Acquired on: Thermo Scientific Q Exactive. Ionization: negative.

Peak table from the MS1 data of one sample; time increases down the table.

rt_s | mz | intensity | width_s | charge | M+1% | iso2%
357 | 553.011 | 2.3e5 | 3 | - | - | -
357 | 140.749 | 1.3e5 | 9 | - | - | -
358 | 387.274 | 3.3e5 | 3 | - | - | -
358 | 727.520 | 3.3e5 | 3 | - | - | -
358 | 142.075 | 2.6e5 | 4 | - | - | -
358 | 82.003 | 2.0e5 | 5 | - | - | -
358 | 447.034 | 1.8e5 | 4 | - | - | -
358 | 469.359 | 1.6e5 | 3 | - | - | -
359 | 283.028 | 3.0e5 | 16 | - | - | -
359 | 780.001 | 2.0e5 | 3 | - | - | -
359 | 774.075 | 1.4e5 | 4 | - | - | -
359 | 591.024 | 2.4e5 | 9 | - | - | -
359 | 365.063 | 7.7e4 | 8 | - | - | -
359 | 212.090 | 4.5e4 | 4 | - | - | -
360 | 862.003 | 1.6e5 | 6 | - | - | -
360 | 157.012 | 1.3e5 | 8 | - | - | -
360 | 140.979 | 1.1e5 | 10 | - | - | -
360 | 113.993 | 1.0e5 | 4 | - | - | -
360 | 180.957 | 1.4e5 | 9 | - | - | -
360 | 698.499 | 6.0e4 | 6 | - | - | -
360 | 97.026 | 3.8e4 | 8 | - | - | -
361 | 140.857 | 1.8e5 | 4 | - | - | -
361 | 575.996 | 1.7e5 | 6 | - | - | -
361 | 85.999 | 1.7e5 | 4 | - | - | -
361 | 615.995 | 3.5e5 | 6 | - | - | -
361 | 346.019 | 2.5e5 | 12 | - | - | -
361 | 130.060 | 2.2e5 | 3 | - | - | -
362 | 381.009 | 3.0e5 | 15 | - | - | -
362 | 82.003 | 1.8e5 | 8 | - | - | -
362 | 143.071 | 1.8e5 | 6 | - | - | -
362 | 545.015 | 1.6e5 | 5 | - | - | -
362 | 142.996 | 1.6e5 | 12 | - | - | -
362 | 627.018 | 1.6e5 | 2 | - | - | -
362 | 199.009 | 1.0e5 | 5 | - | - | -
362 | 635.015 | 9.2e4 | 8 | - | - | -
362 | 224.130 | 5.3e4 | 6 | - | - | -
362 | 386.785 | 3.1e5 | 6 | - | - | -
362 | 463.012 | 2.6e5 | 11 | - | - | -
362 | 657.999 | 1.7e5 | 6 | - | - | -
362 | 468.707 | 1.2e5 | 7 | - | - | -
362 | 657.497 | 9.4e4 | 7 | - | - | -
363 | 459.327 | 2.3e5 | 12 | - | - | -
363 | 238.994 | 2.3e5 | 18 | - | - | -
363 | 926.965 | 1.4e5 | 3 | - | - | -
363 | 709.978 | 9.0e4 | 4 | - | - | -
363 | 403.234 | 8.1e4 | 10 | - | - | -
364 | 697.998 | 2.6e5 | 5 | - | - | -
364 | 365.031 | 1.8e5 | 8 | - | - | -
364 | 122.022 | 9.4e4 | 15 | - | - | -
364 | 493.994 | 8.9e4 | 12 | - | - | -
364 | 668.977 | 8.8e4 | 4 | - | - | -
364 | 137.028 | 7.7e4 | 3 | - | - | -
364 | 328.984 | 2.0e5 | 22 | - | - | -
364 | 533.991 | 1.3e5 | 8 | - | - | -
364 | 614.986 | 8.5e4 | 2 | - | - | -
364 | 832.981 | 8.2e4 | 5 | - | - | -
364 | 731.012 | 7.7e4 | 4 | - | - | -
364 | 616.497 | 7.6e4 | 3 | - | - | -
365 | 387.273 | 2.8e5 | 5 | - | - | -
365 | 283.060 | 1.1e5 | 7 | - | - | -
365 | 197.049 | 8.8e4 | 9 | - | - | -
365 | 131.091 | 7.5e4 | 7 | - | - | -
365 | 128.045 | 7.5e4 | 5 | - | - | -
365 | 316.979 | 7.4e4 | 4 | - | - | -
365 | 594.989 | 3.9e4 | 5 | - | - | -
365 | 141.966 | 3.8e5 | 11 | - | - | -
365 | 320.034 | 2.7e5 | 9 | - | - | -
365 | 307.998 | 2.4e5 | 10 | - | - | -
365 | 164.072 | 8.7e4 | 44 | - | - | -
365 | 873.984 | 8.0e4 | 5 | - | - | -
365 | 188.056 | 7.1e4 | 10 | - | - | -
365 | 291.145 | 6.8e4 | 3 | - | - | -
366 | 627.976 | 1.1e5 | 3 | - | - | -
366 | 120.017 | 1.1e5 | 7 | - | - | -
366 | 140.982 | 9.0e4 | 6 | - | - | -
366 | 137.025 | 8.9e4 | 6 | - | - | -
366 | 92.034 | 7.7e4 | 7 | - | - | -
366 | 520.351 | 7.3e4 | 4 | - | - | -
366 | 141.077 | 6.8e4 | 5 | - | - | -
366 | 139.748 | 6.1e4 | 8 | - | - | -
366 | 100.004 | 3.4e4 | 3 | - | - | -
366 | 141.037 | 3.1e5 | 3 | - | - | -
366 | 402.037 | 2.4e5 | 8 | - | - | -
366 | 417.322 | 2.0e5 | 30 | - | - | -
366 | 484.040 | 1.7e5 | 7 | - | - | -
366 | 140.910 | 1.2e5 | 5 | - | - | -
366 | 171.027 | 8.2e4 | 7 | - | - | -
366 | 529.070 | 6.6e4 | 3 | - | - | -
366 | 140.955 | 5.1e4 | 9 | - | - | -
367 | 130.061 | 3.0e5 | 49 | - | - | -
367 | 112.986 | 2.8e5 | 6 | - | - | -
367 | 246.981 | 1.8e5 | 42 | - | - | -
367 | 238.031 | 1.7e5 | 7 | - | - | -
367 | 140.985 | 1.1e5 | 4 | - | - | -
367 | 419.229 | 1.0e5 | 7 | - | - | -
367 | 352.213 | 9.3e4 | 5 | - | - | -
367 | 121.014 | 8.8e4 | 5 | - | - | -
367 | 730.049 | 5.5e4 | 6 | - | - | -
367 | 554.006 | 5.5e4 | 10 | - | - | -
367 | 140.862 | 3.9e4 | 3 | - | - | -
368 | 390.001 | 3.8e5 | 12 | - | - | -
368 | 82.003 | 1.3e5 | 5 | - | - | -
368 | 140.857 | 1.1e5 | 5 | - | - | -
368 | 566.043 | 8.7e4 | 4 | - | - | -
368 | 335.171 | 8.5e4 | 6 | - | - | -
368 | 648.045 | 7.2e4 | 3 | - | - | -
368 | 97.029 | 6.4e4 | 9 | - | - | -
368 | 553.323 | 5.1e4 | 5 | - | - | -
368 | 415.233 | 5.0e4 | 3 | - | - | -
368 | 225.994 | 3.5e5 | 6 | - | - | -
368 | 472.003 | 1.3e5 | 8 | - | - | -
368 | 180.038 | 1.1e5 | 6 | - | - | -
368 | 460.330 | 9.1e4 | 6 | - | - | -
368 | 194.988 | 6.5e4 | 3 | - | - | -
368 | 233.103 | 6.5e4 | 6 | - | - | -
368 | 199.964 | 4.0e4 | 6 | - | - | -
369 | 265.075 | 2.9e5 | 8 | - | - | -
369 | 379.197 | 2.1e5 | 6 | 1 | 21 | -
369 | 305.160 | 1.8e5 | 6 | - | - | -
369 | 333.155 | 1.3e5 | 6 | - | - | -
369 | 317.160 | 1.1e5 | 6 | - | - | -
369 | 309.068 | 1.1e5 | 3 | - | - | -
369 | 293.176 | 1.0e5 | 5 | - | - | -
369 | 361.187 | 9.9e4 | 5 | - | - | -
369 | 241.108 | 9.6e4 | 7 | - | - | -
369 | 141.178 | 9.1e4 | 6 | - | - | -
369 | 299.150 | 8.9e4 | 8 | - | - | -
369 | 417.213 | 8.8e4 | 4 | - | - | -
369 | 377.218 | 8.8e4 | 4 | - | - | -
369 | 391.071 | 8.7e4 | 2 | - | - | -
369 | 495.281 | 8.7e4 | 6 | - | - | -
369 | 433.244 | 8.5e4 | 4 | - | - | -
369 | 301.166 | 8.2e4 | 6 | - | - | -
369 | 346.260 | 8.1e4 | 4 | - | - | -
369 | 148.950 | 7.8e4 | 9 | - | - | -
369 | 373.187 | 7.8e4 | 4 | - | - | -
369 | 511.275 | 7.7e4 | 3 | - | - | -
369 | 331.176 | 7.6e4 | 5 | - | - | -
369 | 273.134 | 7.6e4 | 6 | - | - | -
369 | 235.974 | 7.5e4 | 5 | - | - | -
369 | 165.028 | 7.3e4 | 6 | - | - | -
369 | 393.213 | 7.2e4 | 5 | - | - | -
369 | 435.224 | 6.9e4 | 3 | - | - | -
369 | 431.228 | 6.8e4 | 5 | - | - | -
369 | 150.056 | 6.4e4 | 17 | - | - | -
369 | 139.077 | 6.2e4 | 3 | - | - | -
369 | 359.171 | 6.0e4 | 5 | - | - | -
369 | 321.192 | 5.9e4 | 4 | - | - | -
369 | 532.983 | 5.6e4 | 12 | - | - | -
369 | 315.145 | 5.6e4 | 5 | - | - | -
369 | 124.040 | 5.5e4 | 4 | - | - | -
369 | 167.071 | 5.4e4 | 4 | - | - | -
369 | 283.155 | 5.1e4 | 7 | - | - | -
369 | 166.051 | 4.8e4 | 6 | - | - | -
369 | 142.303 | 4.7e4 | 5 | - | - | -
369 | 535.291 | 4.5e4 | 4 | - | - | -
369 | 200.145 | 3.8e4 | 5 | - | - | -
369 | 113.061 | 3.3e5 | 7 | - | - | -
369 | 259.091 | 2.4e5 | 3 | - | - | -
369 | 164.039 | 2.1e5 | 11 | - | - | -
369 | 363.202 | 2.1e5 | 5 | 1 | 27 | -
369 | 97.066 | 2.1e5 | 7 | - | - | -
369 | 437.239 | 1.9e5 | 7 | - | - | -
369 | 103.040 | 1.9e5 | 13 | - | - | -
369 | 168.066 | 1.7e5 | 9 | - | - | -
369 | 421.244 | 1.4e5 | 6 | - | - | -
369 | 246.042 | 1.4e5 | 3 | - | - | -
369 | 163.024 | 1.2e5 | 5 | - | - | -
369 | 215.065 | 1.1e5 | 3 | - | - | -
369 | 375.202 | 1.1e5 | 5 | - | - | -
369 | 391.197 | 1.0e5 | 4 | - | - | -
369 | 477.270 | 1.0e5 | 4 | - | - | -
369 | 95.050 | 9.1e4 | 6 | - | - | -
369 | 321.155 | 9.1e4 | 4 | - | - | -
369 | 277.129 | 8.9e4 | 5 | - | - | -
369 | 347.171 | 8.4e4 | 5 | - | - | -
369 | 461.276 | 7.9e4 | 7 | - | - | -
369 | 453.234 | 7.9e4 | 5 | - | - | -
369 | 111.045 | 7.8e4 | 9 | - | - | -
369 | 519.347 | 7.6e4 | 6 | - | - | -
369 | 275.150 | 6.6e4 | 5 | - | - | -
369 | 418.325 | 6.5e4 | 3 | - | - | -
369 | 405.213 | 6.3e4 | 6 | - | - | -
369 | 319.176 | 6.3e4 | 6 | - | - | -
369 | 493.265 | 6.3e4 | 3 | - | - | -
369 | 449.239 | 6.1e4 | 5 | - | - | -
369 | 217.108 | 5.9e4 | 5 | - | - | -
369 | 249.016 | 5.8e4 | 4 | - | - | -
369 | 196.011 | 5.7e4 | 4 | - | - | -
369 | 303.145 | 5.5e4 | 7 | - | - | -
369 | 395.192 | 5.3e4 | 3 | - | - | -
369 | 421.208 | 5.2e4 | 3 | - | - | -
369 | 345.192 | 5.0e4 | 6 | - | - | -
369 | 451.255 | 5.0e4 | 3 | - | - | -
369 | 335.090 | 4.9e4 | 5 | - | - | -
369 | 261.134 | 4.9e4 | 5 | - | - | -
369 | 149.060 | 4.7e4 | 5 | - | - | -
369 | 361.223 | 4.7e4 | 3 | - | - | -
369 | 535.312 | 4.7e4 | 3 | - | - | -
369 | 491.286 | 4.7e4 | 6 | - | - | -
369 | 359.208 | 4.5e4 | 4 | - | - | -
369 | 319.140 | 4.5e4 | 7 | - | - | -
369 | 117.075 | 4.4e4 | 25 | - | - | -
369 | 109.030 | 4.0e4 | 8 | - | - | -
369 | 343.176 | 3.8e4 | 3 | - | - | -
370 | 159.002 | 3.2e5 | 6 | - | - | -
370 | 104.021 | 2.6e5 | 5 | - | - | -
370 | 230.039 | 2.5e5 | 9 | - | - | -
370 | 158.989 | 1.6e5 | 25 | - | - | -
370 | 99.045 | 1.5e5 | 7 | - | - | -
370 | 244.130 | 9.1e4 | 3 | - | - | -
370 | 297.153 | 8.0e4 | 9 | - | - | -
370 | 479.286 | 6.3e4 | 7 | - | - | -
370 | 239.060 | 5.9e4 | 9 | - | - | -
370 | 435.260 | 5.4e4 | 3 | - | - | -
370 | 387.202 | 5.2e4 | 4 | - | - | -
370 | 195.102 | 4.8e4 | 6 | - | - | -
370 | 389.218 | 4.6e4 | 5 | - | - | -
370 | 598.955 | 4.5e4 | 8 | - | - | -
370 | 110.036 | 4.3e4 | 6 | - | - | -
370 | 152.047 | 4.3e4 | 5 | - | - | -
370 | 339.200 | 3.6e4 | 3 | - | - | -
370 | 279.092 | 2.6e5 | 12 | - | - | -
370 | 311.169 | 1.8e5 | 8 | - | - | -
370 | 135.045 | 1.4e5 | 211 | - | - | -
370 | 325.184 | 1.4e5 | 6 | - | - | -
370 | 137.061 | 8.5e4 | 8 | - | - | -
370 | 450.980 | 6.9e4 | 10 | - | - | -
370 | 127.077 | 6.9e4 | 7 | - | - | -
370 | 158.910 | 6.7e4 | 9 | - | - | -
370 | 168.003 | 5.6e4 | 7 | - | - | -
370 | 213.964 | 5.5e4 | 3 | - | - | -
370 | 152.035 | 5.1e4 | 20 | - | - | -
370 | 184.098 | 5.1e4 | 6 | - | - | -
370 | 140.749 | 3.9e4 | 7 | - | - | -
370 | 762.960 | 3.4e4 | 5 | - | - | -
370 | 105.038 | 3.3e4 | 19 | - | - | -
371 | 224.166 | 9.3e4 | 7 | - | - | -
371 | 137.036 | 9.3e4 | 31 | - | - | -
371 | 151.051 | 4.5e4 | 3 | - | - | -
371 | 80.917 | 4.0e4 | 2 | - | - | -
371 | 125.097 | 3.9e4 | 55 | - | - | -
371 | 182.955 | 3.4e4 | 3 | - | - | -
372 | 124.052 | 5.3e4 | 33 | - | - | -
372 | 129.976 | 4.7e4 | 3 | - | - | -
372 | 128.045 | 6.8e4 | 6 | - | - | -
372 | 118.041 | 6.5e4 | 48 | - | - | -
372 | 106.041 | 5.0e4 | 18 | - | - | -
372 | 196.073 | 4.3e4 | 46 | - | - | -
372 | 680.957 | 3.4e4 | 3 | - | - | -
373 | 103.025 | 6.5e4 | 18 | - | - | -
373 | 516.951 | 4.3e4 | 10 | - | - | -
373 | 247.118 | 3.6e4 | 5 | - | - | -
373 | 164.042 | 1.5e5 | 18 | - | - | -
373 | 148.906 | 1.3e5 | 3 | - | - | -
373 | 163.941 | 7.7e4 | 17 | - | - | -
373 | 162.940 | 5.9e4 | 5 | - | - | -
373 | 147.963 | 5.1e4 | 7 | - | - | -
374 | 165.038 | 2.7e5 | 20 | - | - | -
374 | 105.955 | 2.4e5 | 36 | - | - | -
374 | 215.051 | 7.5e4 | 12 | - | - | -
374 | 434.948 | 4.2e4 | 14 | - | - | -
374 | 300.009 | 3.4e4 | 10 | - | - | -
374 | 101.981 | 1.0e5 | 8 | - | - | -
374 | 148.970 | 7.8e4 | 7 | - | - | -
374 | 152.919 | 6.2e4 | 12 | - | - | -
374 | 87.020 | 5.7e4 | 12 | - | - | -
375 | 99.047 | 7.6e4 | 77 | - | - | -
375 | 368.977 | 6.9e4 | 14 | - | - | -
375 | 112.923 | 5.7e4 | 20 | - | - | -
375 | 94.965 | 3.8e4 | 24 | - | - | -
376 | 148.906 | 1.6e5 | 2 | - | - | -
376 | 253.086 | 1.3e5 | 11 | - | - | -
376 | 172.958 | 9.3e4 | 20 | - | - | -
376 | 256.996 | 4.5e4 | 22 | - | - | -
377 | 92.975 | 1.6e5 | 47 | - | - | -
377 | 193.065 | 9.6e4 | 15 | - | - | -
377 | 123.858 | 6.6e4 | 8 | - | - | -
377 | 117.929 | 5.8e4 | 9 | - | - | -
377 | 122.976 | 3.4e4 | 13 | - | - | -
378 | 88.004 | 2.3e5 | 21 | - | - | -
378 | 159.887 | 2.0e5 | 14 | - | - | -
378 | 119.976 | 1.7e5 | 15 | - | - | -
378 | 124.984 | 1.3e5 | 9 | - | - | -
378 | 123.947 | 7.7e4 | 3 | - | - | -
378 | 158.911 | 6.5e4 | 20 | - | - | -
378 | 112.999 | 4.1e4 | 23 | - | - | -
378 | 154.947 | 3.8e4 | 19 | - | - | -
378 | 212.093 | 3.6e4 | 12 | - | - | -
379 | 196.025 | 3.4e4 | 12 | - | - | -
379 | 158.939 | 2.7e5 | 19 | - | - | -
379 | 130.931 | 7.7e4 | 31 | - | - | -
379 | 93.035 | 6.7e4 | 195 | - | - | -
379 | 320.092 | 6.4e4 | 9 | - | - | -
379 | 164.984 | 6.3e4 | 17 | - | - | -
379 | 161.884 | 4.9e4 | 7 | - | - | -
379 | 142.925 | 3.7e4 | 15 | - | - | -
380 | 159.939 | 1.4e5 | 15 | - | - | -
380 | 72.009 | 7.4e4 | 27 | - | - | -
380 | 220.996 | 6.8e4 | 24 | - | - | -
380 | 191.020 | 5.5e4 | 13 | - | - | -
380 | 232.975 | 6.8e4 | 23 | - | - | -
380 | 94.972 | 5.4e4 | 47 | - | - | -
380 | 149.024 | 5.4e4 | 64 | - | - | -
380 | 181.917 | 4.8e4 | 20 | - | - | -
381 | 146.065 | 2.9e5 | 17 | - | - | -
381 | 286.974 | 8.5e4 | 31 | - | - | -
381 | 347.103 | 8.2e4 | 9 | - | - | -
381 | 161.936 | 5.1e4 | 12 | - | - | -
381 | 314.946 | 4.7e4 | 22 | - | - | -
381 | 145.971 | 4.1e4 | 32 | - | - | -
381 | 203.023 | 1.4e5 | 26 | - | - | -
381 | 135.971 | 9.0e4 | 20 | - | - | -
381 | 236.971 | 6.8e4 | 26 | - | - | -
381 | 161.885 | 6.8e4 | 14 | - | - | -
381 | 168.013 | 4.9e4 | 15 | - | - | -
381 | 352.946 | 4.8e4 | 24 | - | - | -
382 | 174.992 | 2.4e5 | 23 | - | - | -
382 | 116.044 | 7.0e4 | 72 | - | - | -
382 | 125.061 | 4.2e4 | 58 | - | - | -
382 | 144.030 | 3.8e4 | 4 | - | - | -
382 | 98.949 | 3.4e4 | 12 | - | - | -
383 | 196.054 | 1.8e5 | 10 | - | - | -
383 | 122.025 | 5.6e4 | 24 | - | - | -
383 | 127.051 | 3.5e5 | 18 | - | - | -
383 | 147.066 | 7.6e4 | 13 | - | - | -
383 | 135.030 | 4.7e4 | 14 | - | - | -
384 | 143.046 | 1.4e5 | 11 | - | - | -
384 | 116.035 | 1.1e5 | 27 | - | - | -
384 | 179.919 | 9.0e4 | 22 | - | - | -
384 | 277.129 | 8.5e4 | 163 | - | - | -
384 | 165.040 | 7.2e4 | 14 | - | - | -
384 | 249.047 | 6.6e4 | 13 | - | - | -
384 | 213.015 | 6.1e4 | 22 | - | - | -
384 | 181.927 | 4.6e4 | 8 | - | - | -
384 | 149.046 | 4.6e4 | 15 | - | - | -
384 | 126.020 | 3.6e4 | 16 | - | - | -
384 | 156.912 | 1.7e5 | 21 | - | - | -
384 | 202.026 | 1.3e5 | 23 | - | - | -
384 | 167.044 | 6.1e4 | 13 | - | - | -
384 | 331.050 | 5.1e4 | 11 | - | - | -
384 | 291.145 | 5.1e4 | 15 | - | - | -
384 | 183.005 | 5.1e4 | 43 | - | - | -
384 | 158.082 | 4.3e4 | 25 | - | - | -
384 | 269.889 | 4.3e4 | 10 | - | - | -
384 | 154.942 | 4.2e4 | 12 | - | - | -
384 | 228.068 | 3.4e4 | 17 | - | - | -
385 | 136.862 | 2.1e5 | 11 | - | - | -
385 | 184.919 | 1.4e5 | 11 | - | - | -
385 | 177.077 | 1.2e5 | 14 | - | - | -
385 | 125.855 | 8.8e4 | 13 | - | - | -
385 | 105.039 | 7.9e4 | 8 | - | - | -
385 | 203.093 | 7.2e4 | 14 | - | - | -
385 | 110.025 | 5.0e4 | 34 | - | - | -
385 | 146.059 | 4.5e4 | 15 | - | - | -
385 | 153.031 | 4.2e4 | 19 | - | - | -
385 | 197.055 | 3.6e4 | 9 | - | - | -
385 | 118.030 | 3.6e4 | 191 | - | - | -
386 | 182.921 | 3.8e5 | 11 | - | - | -
386 | 132.819 | 4.6e4 | 11 | - | - | -
386 | 132.930 | 3.9e4 | 44 | - | - | -
386 | 289.039 | 3.4e4 | 12 | - | - | -
386 | 173.956 | 3.5e5 | 77 | - | - | -
386 | 159.066 | 3.0e5 | 49 | - | - | -
386 | 123.858 | 1.0e5 | 11 | - | - | -
386 | 161.082 | 8.4e4 | 12 | - | - | -
386 | 125.854 | 7.7e4 | 11 | - | - | -
386 | 102.020 | 6.5e4 | 11 | - | - | -
386 | 130.051 | 6.1e4 | 30 | - | - | -
386 | 146.054 | 3.7e4 | 15 | - | - | -
387 | 218.006 | 2.1e5 | 24 | 1 | 21 | -
387 | 234.976 | 2.0e5 | 28 | - | - | -
387 | 123.946 | 1.2e5 | 4 | - | - | -
387 | 125.945 | 9.1e4 | 5 | - | - | -
387 | 141.895 | 6.5e4 | 16 | - | - | -
387 | 268.041 | 5.2e4 | 14 | - | - | -
387 | 203.930 | 4.8e4 | 18 | - | - | -
387 | 191.092 | 4.2e4 | 12 | - | - | -
387 | 271.888 | 3.8e4 | 16 | - | - | -
387 | 143.915 | 2.2e5 | 17 | - | - | -
387 | 139.897 | 1.5e5 | 28 | - | - | -
387 | 157.871 | 1.4e5 | 13 | - | - | -
387 | 215.092 | 1.1e5 | 164 | - | - | -
387 | 236.879 | 1.1e5 | 26 | - | - | -
387 | 176.817 | 6.5e4 | 53 | - | - | -
387 | 125.036 | 4.4e4 | 21 | - | - | -
388 | 157.872 | 2.8e5 | 11 | - | - | -
388 | 99.926 | 2.5e5 | 18 | - | - | -
388 | 138.860 | 1.8e5 | 14 | - | - | -
388 | 159.869 | 1.2e5 | 11 | - | - | -
388 | 178.815 | 7.8e4 | 10 | - | - | -
388 | 243.124 | 5.5e4 | 165 | - | - | -
388 | 141.894 | 4.6e4 | 27 | - | - | -
388 | 248.013 | 3.8e4 | 13 | - | - | -
389 | 141.036 | 6.3e4 | 4 | - | - | -
389 | 163.040 | 3.5e4 | 17 | - | - | -
389 | 186.038 | 3.4e5 | 20 | - | - | -
389 | 141.000 | 4.2e4 | 9 | - | - | -
390 | 123.858 | 1.1e5 | 13 | - | - | -
390 | 246.005 | 3.4e4 | 7 | - | - | -
